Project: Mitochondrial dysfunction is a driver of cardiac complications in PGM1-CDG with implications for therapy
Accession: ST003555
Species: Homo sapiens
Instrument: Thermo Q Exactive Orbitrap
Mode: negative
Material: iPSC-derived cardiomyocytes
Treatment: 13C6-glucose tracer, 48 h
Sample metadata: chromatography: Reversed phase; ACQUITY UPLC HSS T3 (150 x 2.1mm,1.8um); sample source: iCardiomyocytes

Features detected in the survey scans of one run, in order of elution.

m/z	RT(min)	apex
527.407	23.37	5.9e5
226.151	23.38	2.5e6
438.286	23.38	6.5e5
300.145	23.38	5.7e5
224.093	23.38	5.1e5
271.155	23.41	2.2e6
313.212	23.41	2.1e6
314.197	23.42	1.3e6
528.329	23.42	5.3e5
468.344	23.43	5.2e5
314.160	23.44	1.2e6
450.297	23.44	7.6e5
281.186	23.44	6.2e5
226.151	23.46	1.1e6
338.269	23.46	5.2e5
229.163	23.48	8.9e5
223.145	23.49	5.8e6
379.296	23.51	2.1e6
509.360	23.51	7.0e5
130.944	23.52	1.5e7
282.207	23.52	4.5e6
301.213	23.54	1.8e6
139.076	23.56	6.1e6
241.192	23.56	9.0e5
85.030	23.58	1.3e6
264.196	23.60	7.4e5
140.080	23.60	5.6e5
253.155	23.61	2.6e6
252.160	23.61	1.3e6
355.259	23.61	9.7e5
342.227	23.62	2.8e6
196.098	23.63	3.3e6
230.139	23.63	7.1e5
199.097	23.63	6.1e5
130.944	23.64	1.6e7
116.929	23.64	9.4e6
127.113	23.64	1.2e6
221.129	23.64	5.8e5
343.231	23.65	5.9e5
159.122	23.66	6.6e5
206.118	23.67	1.5e6
383.254	23.67	5.1e5
319.215	23.68	5.2e5
329.244	23.69	6.6e5
343.259	23.70	8.6e6
283.239	23.70	1.5e6
329.207	23.70	8.1e5
510.391	23.70	7.7e5
226.140	23.70	5.4e5
129.092	23.71	1.5e6
168.139	23.71	5.5e5
295.202	23.72	1.2e6
523.339	23.74	5.6e5
411.322	23.75	2.2e6
296.186	23.76	2.2e6
455.312	23.76	2.2e6
354.283	23.76	8.4e5
200.166	23.76	7.2e5
212.165	23.77	9.2e6
207.150	23.77	3.3e6
507.344	23.77	4.9e5
264.137	23.77	4.9e5
224.165	23.79	1.4e6
340.212	23.81	5.4e6
214.145	23.83	3.8e6
341.215	23.84	1.0e6
270.134	23.87	7.9e6
127.001	23.87	1.7e6
116.929	23.88	8.7e6
199.134	23.88	9.6e5
169.123	23.89	1.4e6
355.223	23.89	4.9e5
213.113	23.90	1.1e7
510.329	23.90	5.7e5
223.020	23.93	2.0e6
222.150	23.94	3.0e6
286.165	23.94	1.8e6
370.259	23.94	9.9e5
541.422	23.94	5.6e5
300.181	23.95	1.5e7
240.160	23.95	1.3e7
123.082	23.95	1.6e6
215.129	23.96	3.2e6
169.048	23.96	9.0e5
255.072	23.97	6.7e5
169.017	23.97	6.6e5
182.119	23.98	1.0e6
224.093	23.98	7.5e5
243.171	23.98	6.2e5
242.132	23.99	8.6e5
144.103	24.01	1.0e6
357.238	24.01	6.5e5
242.175	24.02	8.2e6
370.186	24.02	8.0e5
282.170	24.03	2.5e6
483.307	24.03	2.0e6
198.150	24.03	1.2e6
485.323	24.03	9.2e5
485.287	24.04	3.7e6
324.142	24.04	3.4e6
243.136	24.05	7.1e5
170.155	24.06	6.5e6
283.103	24.06	1.3e6
254.176	24.06	5.8e5
342.064	24.07	2.1e6
243.179	24.07	1.3e6
272.150	24.07	6.8e5
254.195	24.07	5.5e5
325.145	24.07	5.3e5
244.144	24.08	1.4e6
242.133	24.09	1.3e6
250.181	24.10	6.4e5
253.192	24.11	3.3e6
208.134	24.12	3.0e6
452.214	24.12	2.4e6
366.262	24.12	1.1e6
271.085	24.12	1.1e6
114.092	24.12	1.0e6
494.334	24.12	7.8e5
113.022	24.12	6.0e5
208.098	24.13	1.0e6
315.228	24.13	4.8e5
242.146	24.14	1.1e6
223.095	24.14	1.1e6
241.156	24.14	8.1e5
274.202	24.15	3.6e6
223.145	24.15	2.8e6
526.165	24.15	5.6e5
294.170	24.16	3.4e6
251.132	24.16	1.3e6
268.191	24.17	2.2e6
209.067	24.18	2.8e6
316.212	24.18	5.0e5
297.218	24.19	5.3e5
328.212	24.20	2.3e6
330.228	24.20	1.9e6
270.087	24.20	1.6e6
270.207	24.20	1.3e6
337.285	24.20	1.1e6
223.083	24.20	5.0e5
385.306	24.21	2.8e6
73.030	24.21	1.2e7
98.061	24.21	5.2e5
269.088	24.22	1.5e7
298.202	24.22	6.0e6
397.307	24.22	7.3e5
386.310	24.23	6.3e5
302.197	24.25	2.3e6
441.333	24.25	6.8e5
270.171	24.26	4.4e6
552.438	24.26	5.3e5
511.412	24.26	5.3e5
297.181	24.27	1.5e6
497.359	24.27	1.4e6
495.344	24.27	1.3e6
418.262	24.27	4.9e5
308.147	24.28	1.5e7
100.934	24.28	8.9e6
211.153	24.28	7.0e6
469.292	24.28	4.4e6
469.328	24.28	2.3e6
455.312	24.28	2.1e6
491.274	24.28	8.6e5
436.219	24.29	1.4e7
294.132	24.29	1.1e6
116.929	24.30	1.2e7
226.137	24.30	6.3e6
324.121	24.30	1.3e6
453.279	24.30	1.0e6
439.281	24.30	6.6e5
439.317	24.30	5.7e5
322.132	24.31	1.6e6
226.055	24.31	1.3e6
566.454	24.31	1.2e6
450.235	24.31	5.7e5
128.108	24.32	7.2e6
437.222	24.32	2.2e6
385.270	24.32	1.9e6
262.121	24.32	1.3e6
227.142	24.33	5.4e6
126.129	24.33	2.6e6
225.159	24.33	5.6e5
436.318	24.33	5.3e5
508.339	24.33	5.1e5
509.323	24.33	5.0e5
724.412	24.34	4.0e6
326.069	24.34	2.6e6
510.391	24.34	1.2e6
284.150	24.34	1.1e6
493.328	24.34	8.9e5
521.323	24.34	8.8e5
225.683	24.34	6.7e5
77.674	24.34	5.9e5
654.505	24.34	4.9e5
210.144	24.35	1.0e6
526.358	24.35	7.2e5
132.943	24.35	6.7e5
210.144	24.36	1.5e6
225.684	24.36	8.1e5
226.608	24.36	8.1e5
453.282	24.37	1.0e6
126.129	24.38	2.3e6
541.349	24.38	8.5e5
226.110	24.38	8.2e5
129.111	24.38	7.1e5
226.175	24.38	5.7e5
133.924	24.38	5.7e5
226.136	24.39	2.0e6
973.539	24.39	6.8e5
226.113	24.39	5.6e5
557.282	24.39	5.4e5
386.273	24.39	5.0e5
346.102	24.39	4.9e5
227.142	24.40	5.0e6
210.144	24.40	3.0e6
227.154	24.40	8.8e5
386.254	24.40	6.7e5
226.125	24.40	6.7e5
336.142	24.40	5.9e5
226.129	24.40	5.8e5
467.313	24.41	2.2e6
226.180	24.41	1.2e6
226.055	24.41	1.2e6
421.306	24.41	6.1e5
439.308	24.41	1.6e6
226.140	24.42	7.3e6
226.151	24.42	6.0e6
226.134	24.42	1.9e6
226.154	24.42	1.9e6
258.171	24.42	1.7e6
226.157	24.42	9.2e5
225.157	24.42	7.4e5
227.138	24.42	6.7e5
524.370	24.42	6.5e5
226.152	24.43	3.1e6
226.235	24.43	9.1e5
124.040	24.43	7.1e5
380.077	24.43	6.6e5
401.265	24.43	4.9e5
438.305	24.44	1.1e7
182.155	24.44	3.5e6
126.129	24.44	2.4e6
437.222	24.44	1.6e6
258.134	24.45	5.1e6
74.033	24.45	3.7e6
226.115	24.45	6.7e5
98.939	24.45	6.1e5
226.155	24.46	1.2e6
210.155	24.47	2.8e6
210.154	24.47	2.0e6
128.950	24.47	1.2e6
468.308	24.47	7.8e5
259.138	24.48	6.8e5
481.292	24.48	4.9e5
227.142	24.49	3.6e6
246.126	24.49	8.1e5
147.030	24.49	6.4e5
351.264	24.49	5.6e5
429.260	24.49	5.1e5
124.040	24.50	7.3e5
437.223	24.51	1.1e6
301.176	24.51	5.1e5
390.150	24.52	1.1e6
292.152	24.53	1.2e6
200.129	24.54	3.5e6
211.147	24.54	1.5e6
212.154	24.55	2.1e6
242.139	24.56	9.7e6
212.156	24.56	3.5e6
338.269	24.57	6.0e5
210.145	24.58	3.2e6
210.146	24.58	2.0e6
226.054	24.59	8.4e5
210.158	24.59	7.1e5
497.323	24.59	5.5e5
116.929	24.60	1.2e7
252.124	24.60	6.0e5
313.213	24.62	1.3e6
186.113	24.63	7.0e5
481.328	24.63	5.6e5
539.334	24.64	7.7e5
212.165	24.66	4.1e6
525.355	24.66	2.2e6
244.155	24.66	2.0e6
347.233	24.66	9.8e5
142.124	24.67	5.1e6
251.176	24.67	1.7e6
471.308	24.68	8.1e5
191.108	24.68	7.0e5
225.113	24.68	4.7e5
574.387	24.69	1.0e6
340.285	24.70	4.7e5
342.227	24.73	9.8e6
509.360	24.73	4.5e6
310.165	24.73	1.5e6
240.124	24.73	1.3e6
312.127	24.74	2.0e6
370.186	24.74	4.8e5
227.129	24.75	1.5e7
183.139	24.75	1.5e6
285.181	24.75	5.4e5
328.176	24.76	6.6e5
213.132	24.76	4.8e5
73.030	24.77	1.4e7
454.281	24.77	6.9e5
166.124	24.78	8.5e5
147.030	24.78	5.9e5
140.144	24.78	4.8e5
184.134	24.79	5.2e6
512.343	24.79	8.6e5
237.160	24.80	5.1e5
229.144	24.81	1.0e7
344.207	24.81	3.3e6
297.189	24.81	1.7e6
456.296	24.81	5.6e5
511.339	24.81	2.6e6
510.392	24.81	1.9e6
226.153	24.81	8.4e5
197.118	24.81	7.0e5
330.191	24.81	6.5e5
187.098	24.83	6.4e5
283.239	24.84	2.4e6
113.926	24.84	2.1e6
319.215	24.84	7.3e5
343.259	24.85	1.1e7
345.210	24.85	7.0e5
199.134	24.86	1.0e6
324.145	24.86	5.6e5
242.176	24.87	5.6e6
238.108	24.87	9.9e5
138.092	24.87	6.7e5
243.171	24.89	2.4e6
238.145	24.90	1.7e6
289.165	24.90	8.3e5
483.308	24.91	5.4e5
411.122	24.91	5.0e5
266.139	24.92	8.9e5
142.087	24.92	7.6e5
312.181	24.93	3.9e6
523.339	24.93	1.3e6
296.150	24.93	1.0e6
352.157	24.93	4.9e5
286.238	24.94	4.7e5
116.929	24.95	1.2e7
116.921	24.95	4.9e6
157.087	24.95	1.6e6
236.096	24.95	8.1e5
210.155	24.96	1.0e6
222.150	24.97	1.4e6
313.184	24.97	6.0e5
87.009	24.98	4.8e6
100.077	24.98	9.0e5
356.207	24.99	2.9e6
227.176	24.99	2.6e6
213.149	24.99	1.2e6
256.119	25.00	6.3e5
298.165	25.02	1.1e6
226.151	25.02	6.8e5
228.160	25.03	1.4e7
268.155	25.03	4.7e6
210.145	25.05	8.0e5
304.176	25.05	5.2e5
507.344	25.06	1.7e6
574.387	25.06	7.4e5
407.255	25.07	6.9e5
272.186	25.08	2.2e6
256.155	25.09	1.2e7
347.233	25.09	1.5e6
210.145	25.09	7.6e5
223.095	25.11	4.2e6
354.191	25.11	2.3e6
225.149	25.11	1.1e6
226.139	25.11	6.9e5
142.095	25.12	6.4e6
155.002	25.12	1.4e6
210.146	25.12	6.1e5
199.145	25.12	5.3e5
226.151	25.13	5.9e5
100.934	25.14	8.4e6
367.296	25.14	1.2e6
255.171	25.14	5.9e5
254.176	25.15	6.2e6
369.275	25.16	5.5e5
116.929	25.18	1.1e7
183.139	25.18	1.4e6
187.134	25.18	5.1e5
209.118	25.19	7.4e5
522.355	25.20	1.8e6
285.218	25.20	6.4e5
295.202	25.21	1.3e7
303.228	25.21	2.5e6
239.176	25.21	1.3e6
284.150	25.26	1.8e6
239.129	25.26	1.0e6
230.176	25.26	4.9e5
284.186	25.27	2.7e6
153.092	25.27	1.1e6
201.150	25.27	8.6e5
208.101	25.27	7.4e5
147.030	25.27	5.7e5
